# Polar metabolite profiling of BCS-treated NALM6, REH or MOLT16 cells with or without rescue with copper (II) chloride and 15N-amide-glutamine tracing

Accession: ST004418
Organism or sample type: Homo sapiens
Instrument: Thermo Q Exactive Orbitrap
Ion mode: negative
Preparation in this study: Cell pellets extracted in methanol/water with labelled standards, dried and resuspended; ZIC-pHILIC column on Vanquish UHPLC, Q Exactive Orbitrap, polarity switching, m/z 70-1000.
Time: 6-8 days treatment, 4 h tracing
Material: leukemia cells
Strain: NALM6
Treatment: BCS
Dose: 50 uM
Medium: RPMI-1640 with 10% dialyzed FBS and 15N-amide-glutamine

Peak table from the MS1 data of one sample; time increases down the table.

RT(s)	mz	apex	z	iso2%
448	172.959	1.5e5	-	-
448	173.027	1.4e5	-	-
448	215.838	1.3e5	-	-
450	71.014	5.4e5	-	-
450	191.030	2.2e5	-	-
450	475.071	1.6e5	-	-
450	100.986	1.3e5	-	-
451	462.079	3.4e5	-	-
451	398.045	1.8e5	-	-
451	469.084	1.7e5	-	-
451	261.076	1.3e5	-	-
453	242.029	1.4e6	1	8
453	183.031	2.4e5	-	-
453	91.030	2.1e5	-	-
453	196.980	2.1e5	-	-
453	114.021	2.1e5	-	-
453	170.011	1.7e5	-	-
453	132.058	1.5e5	-	-
453	232.974	1.4e5	-	-
453	231.990	1.3e5	-	-
453	227.203	1.3e5	-	-
454	304.036	2.2e6	-	-
454	167.006	1.2e6	-	-
454	397.041	1.1e6	-	-
454	189.022	9.0e5	-	-
454	293.052	8.0e5	1	-
454	243.052	6.8e5	1	-
454	275.041	6.3e5	1	102
454	374.078	6.0e5	-	-
454	460.079	5.3e5	-	-
454	153.021	5.2e5	-	-
454	215.020	5.2e5	-	-
454	453.089	4.9e5	-	-
454	123.016	4.8e5	-	-
454	365.036	4.8e5	-	-
454	233.048	4.7e5	-	-
454	531.117	4.5e5	1	-
454	303.036	3.9e5	-	-
454	479.085	3.6e5	-	-
454	166.055	3.1e5	-	-
454	131.017	3.0e5	-	-
454	225.041	2.2e5	-	-
454	189.092	2.1e5	-	-
454	125.026	2.1e5	-	-
454	487.095	2.1e5	-	-
454	144.032	2.0e5	-	-
454	355.053	2.0e5	-	-
454	183.014	1.9e5	-	-
454	143.036	1.9e5	-	-
454	295.885	1.8e5	-	-
454	226.997	1.7e5	-	-
454	137.026	1.7e5	-	-
454	183.001	1.6e5	-	-
454	140.037	1.6e5	-	-
454	260.054	1.6e5	-	-
454	394.762	1.6e5	-	-
454	458.903	1.6e5	-	-
454	140.000	1.5e5	-	-
454	493.065	1.4e5	-	-
454	279.036	1.3e5	-	-
454	463.080	1.3e5	-	-
455	297.047	2.6e5	-	-
456	187.074	1.3e5	-	-
457	253.003	2.3e5	-	-
457	261.043	1.3e5	-	-
459	99.020	1.4e5	-	-
460	350.976	2.1e6	1	12
460	790.939	1.1e6	-	-
460	320.043	1.1e6	-	-
460	122.993	7.6e5	-	-
460	476.086	5.4e5	1	14
460	273.977	5.2e5	-	-
460	275.980	4.7e5	-	-
460	303.975	4.3e5	-	-
460	164.990	2.5e5	-	-
460	232.974	1.9e5	-	-
460	395.170	1.8e5	-	-
460	394.931	1.7e5	-	-
460	233.982	1.6e5	-	-
460	394.754	1.5e5	-	-
460	242.982	1.4e5	-	-
460	199.992	1.4e5	-	-
460	322.059	1.2e5	-	-
460	232.052	1.2e5	-	-
462	71.014	4.4e5	-	-
462	474.087	1.6e5	-	-
462	105.017	1.6e5	-	-
462	214.037	1.5e5	-	-
463	87.009	1.3e6	-	-
468	99.009	1.4e6	-	-
468	131.019	4.4e5	-	-
468	151.998	2.6e5	-	-
469	273.977	2.9e5	-	-
469	303.975	2.8e5	-	-
469	275.980	2.2e5	-	-
469	394.761	1.4e5	-	-
469	257.031	1.4e6	1	-
469	130.024	4.5e5	-	-
469	155.002	3.6e5	-	-
469	170.011	1.8e5	-	-
469	207.031	1.7e5	-	-
471	96.009	1.5e5	-	-
471	485.127	1.3e5	-	-
472	112.990	5.0e5	-	-
472	143.073	1.2e5	-	-
474	406.044	1.8e6	1	22
474	111.010	1.7e6	1	-
474	390.049	1.6e6	1	-
474	87.009	1.6e6	-	-
474	162.042	1.5e6	-	-
474	409.044	1.5e6	1	5
474	209.031	1.4e6	1	-
474	304.036	9.9e5	-	-
474	382.063	8.2e5	-	-
474	201.042	8.0e5	-	-
474	218.031	7.5e5	-	-
474	192.053	7.3e5	-	-
474	118.016	7.2e5	-	-
474	505.065	7.1e5	1	-
474	323.043	6.8e5	1	-
474	229.977	6.8e5	1	-
474	259.046	6.7e5	-	-
474	401.058	6.7e5	1	-
474	398.058	6.5e5	-	-
474	304.049	6.0e5	-	-
474	141.021	5.6e5	-	-
474	405.048	5.5e5	-	-
474	71.014	5.5e5	-	-
474	331.048	4.7e5	1	14
474	130.024	4.7e5	-	-
474	408.060	4.6e5	1	16
474	86.025	4.5e5	-	-
474	189.005	4.5e5	-	-
474	419.067	4.4e5	-	-
474	389.053	4.1e5	-	-
474	424.055	4.0e5	-	-
474	381.032	4.0e5	-	-
474	128.001	4.0e5	-	-
474	523.075	3.9e5	1	-
474	422.004	3.9e5	-	-
474	159.031	3.6e5	-	-
474	319.047	3.5e5	-	-
474	233.048	3.5e5	-	-
474	262.057	3.3e5	-	-
474	409.026	3.2e5	1	-
474	325.998	3.0e5	-	-
474	405.060	2.9e5	-	-
474	249.043	2.9e5	-	-
474	234.063	2.8e5	-	-
474	321.047	2.8e5	-	-
474	403.033	2.7e5	-	-
474	425.058	2.7e5	-	-
474	404.045	2.7e5	-	-
474	185.988	2.6e5	-	-
474	364.053	2.5e5	-	-
474	291.009	2.5e5	-	-
474	294.083	2.4e5	-	-
474	404.064	2.4e5	-	-
474	148.035	2.4e5	-	-
474	584.977	2.3e5	-	-
474	504.083	2.3e5	-	-
474	366.971	2.2e5	-	-
474	157.016	2.2e5	-	-
474	322.047	2.2e5	-	-
474	372.971	2.2e5	-	-
474	132.032	2.2e5	-	-
474	229.036	2.1e5	-	-
474	407.063	2.1e5	-	-
474	303.052	2.0e5	-	-
474	160.027	2.0e5	-	-
474	350.054	1.9e5	-	-
474	286.057	1.9e5	-	-
474	616.087	1.9e5	-	-
474	245.031	1.9e5	-	-
474	475.089	1.9e5	-	-
474	486.111	1.8e5	-	-
474	170.998	1.8e5	-	-
474	421.043	1.8e5	-	-
474	575.107	1.8e5	1	-
474	234.034	1.8e5	-	-
474	294.010	1.6e5	-	-
474	418.043	1.6e5	-	-
474	221.031	1.6e5	-	-
474	84.009	1.6e5	-	-
474	460.092	1.5e5	-	-
474	421.056	1.5e5	-	-
474	132.020	1.5e5	-	-
474	347.043	1.5e5	-	-
474	131.025	1.4e5	-	-
474	423.059	1.4e5	-	-
474	217.017	1.4e5	-	-
474	457.044	1.4e5	-	-
474	392.065	1.4e5	1	-
474	427.054	1.4e5	-	-
474	361.023	1.4e5	-	-
474	293.998	1.4e5	-	-
474	393.038	1.3e5	-	-
474	478.102	1.3e5	-	-
474	433.044	1.3e5	-	-
474	376.034	1.2e5	-	-
